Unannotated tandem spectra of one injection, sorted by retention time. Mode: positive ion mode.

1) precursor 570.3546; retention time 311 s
86.0684 3
104.0799 18
105.0825 3
112.0487 4
124.9745 5
184.0536 100
185.0570 8
371.1589 3
552.3403 3
570.3531 15

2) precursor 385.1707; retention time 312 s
136.0372 11
299.2156 8
315.2112 25
317.2219 11
345.1672 23
363.1790 39
381.1895 79
382.1933 23
383.1916 8
385.1707 100

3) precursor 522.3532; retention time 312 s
86.0667 5
104.0793 24
105.0837 2
124.9749 6
184.0538 100
185.0575 6
258.0955 3
339.2788 4
504.3404 5
522.3530 19

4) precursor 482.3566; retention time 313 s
86.0664 14
104.0796 100
105.0837 6
124.9749 23
184.0536 78
395.2070 8
413.2172 8
431.2302 5
433.1872 7
482.3574 69

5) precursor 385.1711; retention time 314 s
279.1873 6
297.1986 12
341.2028 6
345.1718 7
363.1775 8
364.1840 5
381.1890 34
382.1917 8
383.1969 6
385.1708 100

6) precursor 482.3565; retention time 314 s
86.0669 15
104.0794 100
124.9750 27
184.0538 93
359.1816 5
377.1953 6
395.2075 13
413.2190 17
431.2299 8
482.3558 49

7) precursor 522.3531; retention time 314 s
86.0678 7
104.0799 19
124.9746 6
184.0536 100
185.0566 7
339.2781 5
433.1868 4
474.2199 2
504.3398 5
522.3538 16

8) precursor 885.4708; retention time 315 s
104.0801 2
140.0832 1
184.0510 1
385.1728 1
485.2540 1
544.3397 2
857.4778 1
858.4644 1
883.4850 1
885.4731 100

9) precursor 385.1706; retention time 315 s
136.0381 12
155.0656 6
163.0915 5
297.1934 4
312.2839 6
342.2031 5
345.1705 12
363.1794 8
381.1922 26
385.1694 100

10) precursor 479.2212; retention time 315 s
104.0801 98
124.9749 25
184.0539 100
359.1878 15
377.1940 22
395.2082 44
413.2173 51
431.2297 34
433.1872 24
451.1980 17

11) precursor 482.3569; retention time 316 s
104.0795 100
124.9751 21
184.0536 91
359.1828 21
377.1975 18
395.2056 72
413.2169 66
414.2190 17
431.2293 35
482.3558 40

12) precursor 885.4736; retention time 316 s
184.0530 4
251.1265 6
436.2375 5
485.2608 4
544.3344 4
683.0782 4
809.4069 4
883.5225 6
883.5801 5
885.4701 100

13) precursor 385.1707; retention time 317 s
125.9989 5
133.0775 7
136.0373 35
363.1780 10
379.1544 6
381.1923 25
385.1682 100

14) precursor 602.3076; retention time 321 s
86.0665 37
169.1130 31
272.1301 61
438.7405 100
439.2410 44
446.7126 39
498.2178 36
588.3050 63
588.8112 54
602.3049 45

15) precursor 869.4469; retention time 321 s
308.1867 18
455.2618 13
558.2723 5
744.3922 6
756.3642 9
825.4545 9
841.4500 45
842.4556 22
843.4445 13
869.4462 100

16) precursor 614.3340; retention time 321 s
105.0455 3
147.0573 2
225.1031 2
454.1909 2
548.2944 2
551.2627 2
611.2849 3
611.3266 4
611.8226 2
614.3347 100

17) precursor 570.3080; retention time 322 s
89.0308 1
105.0432 5
133.0617 1
287.1317 1
331.1646 1
365.2026 1
567.2986 4
567.7977 3
568.2985 1
570.3078 100

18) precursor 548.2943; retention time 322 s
105.0426 6
106.0477 1
133.0601 1
271.1374 1
331.1636 1
375.1951 1
545.2859 4
545.7885 3
546.2872 2
548.2938 100

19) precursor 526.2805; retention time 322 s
105.0429 12
133.0606 1
147.0573 1
287.1357 1
331.1621 1
507.2762 1
523.2729 5
523.7727 4
524.2762 2
526.2806 100

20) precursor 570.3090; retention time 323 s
105.0423 7
121.0396 1
133.0607 2
147.0564 2
365.1985 1
405.2036 1
567.3041 4
567.7997 2
568.3028 2
570.3077 100

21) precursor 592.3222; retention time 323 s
105.0425 4
121.0384 1
133.0625 1
147.0576 1
225.1098 1
375.1894 1
589.3101 3
589.8138 2
590.3135 1
592.3207 100

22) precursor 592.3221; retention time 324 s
89.0310 1
105.0422 6
133.0618 1
177.0910 1
589.3112 4
589.8156 3
590.3193 1
592.3210 100

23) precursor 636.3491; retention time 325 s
89.0306 1
105.0417 3
166.0678 1
167.0838 2
570.3070 2
633.1504 2
633.3446 3
633.8346 1
634.1501 1
636.3486 100

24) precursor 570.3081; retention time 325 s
89.0302 1
105.0428 6
121.0405 1
133.0609 1
225.1104 1
271.1408 1
567.2985 4
567.8015 2
568.2990 2
570.3076 100

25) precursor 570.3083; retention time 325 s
89.0299 1
105.0430 7
106.0456 1
177.0923 1
269.1396 1
353.1812 1
567.2979 4
567.7990 2
568.3007 2
570.3084 100

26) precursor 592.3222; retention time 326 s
89.0305 1
105.0426 6
133.0605 2
225.1110 1
493.1592 1
556.3417 1
589.3143 4
589.8126 4
590.3140 2
592.3211 100

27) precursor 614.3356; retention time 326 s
105.0432 6
419.2209 2
548.2935 3
578.3633 6
578.8631 4
611.3312 9
611.8208 2
612.3529 3
612.4163 9
614.3339 100

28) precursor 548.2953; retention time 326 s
89.0305 5
105.0420 10
106.0466 2
133.0617 3
177.0919 2
225.1118 2
351.1919 3
545.2770 7
545.7786 3
548.2943 100

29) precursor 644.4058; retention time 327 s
89.0316 2
133.0620 1
144.0522 1
177.0939 2
251.1530 1
614.8418 1
625.0461 1
641.3939 3
641.8994 1
644.4029 100

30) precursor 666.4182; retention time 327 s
85.0727 1
89.0302 2
133.0592 1
330.8967 1
600.3796 1
600.8807 1
663.3972 1
663.4972 1
663.9192 1
666.4175 100

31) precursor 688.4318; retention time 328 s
83.0599 1
133.0634 2
177.0911 1
371.1658 1
622.3967 2
685.4201 2
685.4799 1
685.9398 1
686.4737 1
688.4312 100

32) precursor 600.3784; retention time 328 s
89.0300 1
133.0618 1
177.0891 2
251.1158 1
438.7453 1
580.6655 1
597.3777 3
597.8527 1
598.3741 2
600.3757 100

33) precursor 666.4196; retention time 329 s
85.0714 1
89.0309 1
133.0602 1
177.0954 1
199.1886 1
622.0289 1
663.4081 1
663.9025 1
664.3904 1
666.4182 100

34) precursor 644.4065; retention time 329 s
121.0764 1
133.0612 1
141.1380 1
177.0939 1
641.3917 2
641.8927 1
642.4094 1
644.4039 100

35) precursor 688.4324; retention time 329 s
85.0715 1
124.0557 1
133.0647 1
177.0943 1
229.1408 1
622.8981 1
685.4219 2
685.4826 1
685.9193 1
688.4308 100

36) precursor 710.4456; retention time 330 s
200.1109 1
644.4105 1
644.9131 2
673.4221 1
675.4330 1
707.4205 1
707.9355 1
708.1728 2
708.4515 2
710.4456 100

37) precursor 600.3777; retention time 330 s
133.0618 5
167.0850 8
185.1127 3
209.1143 4
221.1365 4
262.9132 4
506.3333 3
580.6719 8
597.3862 4
600.3766 100

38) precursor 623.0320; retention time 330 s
393.9638 18
413.9709 11
415.9661 11
455.9818 17
475.9902 19
477.9850 31
540.0042 85
541.0056 10
558.0152 28
623.0322 100

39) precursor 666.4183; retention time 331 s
89.0307 1
133.0610 2
158.9439 1
177.0925 2
265.1504 1
647.3887 1
663.4186 2
663.4957 2
664.5095 1
666.4185 100

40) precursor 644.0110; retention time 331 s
83.0551 23
89.0305 45
133.0618 40
304.8979 37
327.2310 24
341.1971 23
365.1281 26
641.9055 31
642.4272 29
644.0115 100

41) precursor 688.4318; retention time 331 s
85.0710 2
361.2162 1
383.2052 2
512.9677 1
622.3915 2
685.4339 3
685.9312 1
686.4236 2
686.4799 1
688.4321 100

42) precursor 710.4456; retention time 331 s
301.1258 2
383.2115 5
644.4056 2
690.9044 2
703.2626 2
707.4416 2
707.9390 2
708.1661 4
708.4254 3
710.4441 100

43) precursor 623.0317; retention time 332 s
393.9637 24
413.9703 13
415.9654 13
455.9829 15
475.9888 20
477.9845 32
540.0042 84
541.0084 10
558.0153 27
623.0327 100

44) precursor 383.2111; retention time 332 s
163.0887 7
183.0959 6
187.0946 5
225.1497 7
243.1598 24
244.1676 6
283.1926 12
301.2056 6
323.1855 24
383.2098 100

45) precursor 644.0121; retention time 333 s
121.0759 21
158.9469 21
215.1227 22
239.1295 22
304.9019 20
383.2135 34
607.3209 21
642.3462 31
642.4324 20
644.0120 100

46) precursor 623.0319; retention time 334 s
331.9429 9
393.9633 17
413.9705 12
415.9670 12
455.9824 16
475.9891 19
477.9855 31
540.0044 79
558.0161 25
623.0316 100

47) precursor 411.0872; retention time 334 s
180.9069 4
212.9055 3
298.9232 3
411.0881 100

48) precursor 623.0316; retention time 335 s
393.9640 17
413.9708 11
415.9662 12
455.9818 15
475.9895 18
477.9864 30
540.0040 80
541.0065 10
558.0150 27
623.0320 100

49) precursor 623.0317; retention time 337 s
331.9439 11
393.9631 21
413.9701 11
415.9662 11
455.9830 17
475.9879 18
477.9853 32
540.0035 91
558.0156 28
623.0315 100

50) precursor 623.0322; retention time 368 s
331.9445 10
393.9628 21
413.9706 14
415.9661 12
455.9821 18
475.9891 22
477.9862 32
540.0041 87
558.0156 30
623.0315 100

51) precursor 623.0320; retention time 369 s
393.9636 19
413.9698 12
415.9665 11
455.9819 15
475.9894 19
477.9845 33
540.0043 87
541.0061 11
558.0143 28
623.0316 100

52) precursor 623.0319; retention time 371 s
331.9436 9
393.9632 16
413.9702 11
415.9667 10
455.9817 13
475.9887 16
477.9858 30
540.0038 76
558.0151 24
623.0326 100

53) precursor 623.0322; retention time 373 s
331.9444 11
393.9629 22
413.9710 12
415.9662 12
455.9825 17
475.9894 20
477.9856 35
540.0037 90
558.0147 30
623.0319 100

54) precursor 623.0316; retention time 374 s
331.9449 11
393.9635 19
413.9706 13
415.9654 13
455.9832 15
475.9890 19
477.9859 35
540.0043 89
558.0147 30
623.0322 100

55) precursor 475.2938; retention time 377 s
251.0329 85
252.0367 19
256.8967 5
307.0975 100
308.1063 9
363.1633 60
364.1722 18

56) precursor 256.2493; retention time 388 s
95.0571 7
102.0643 17
107.0318 7
134.9813 5
156.8663 5
212.2209 5
256.2495 100

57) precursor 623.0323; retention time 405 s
331.9430 10
393.9637 20
413.9705 12
415.9655 12
455.9833 19
475.9884 20
477.9854 34
540.0034 91
558.0145 28
623.0313 100

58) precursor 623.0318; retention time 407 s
393.9633 20
413.9716 14
415.9660 11
455.9828 18
475.9896 20
477.9854 30
540.0045 80
541.0070 10
558.0152 27
623.0322 100

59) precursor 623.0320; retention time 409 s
331.9442 10
393.9627 19
413.9693 13
415.9664 12
455.9819 16
475.9890 19
477.9850 31
540.0035 86
558.0151 32
623.0314 100

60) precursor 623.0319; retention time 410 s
331.9433 11
393.9644 20
413.9710 14
415.9664 13
455.9825 17
475.9901 18
477.9856 32
540.0045 88
558.0142 31
623.0322 100

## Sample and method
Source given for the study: Rivulariaceae
Instrument: maXis
Study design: Extracts and solid-phase extraction (SPE) fractions of cyanobacteria (Rivulariaceae) were analysed by LC-MS/MS for molecular networking. The runs include crude extracts, SPE fractions, methanol blanks and QC samples; no treatment comparison is designed.
This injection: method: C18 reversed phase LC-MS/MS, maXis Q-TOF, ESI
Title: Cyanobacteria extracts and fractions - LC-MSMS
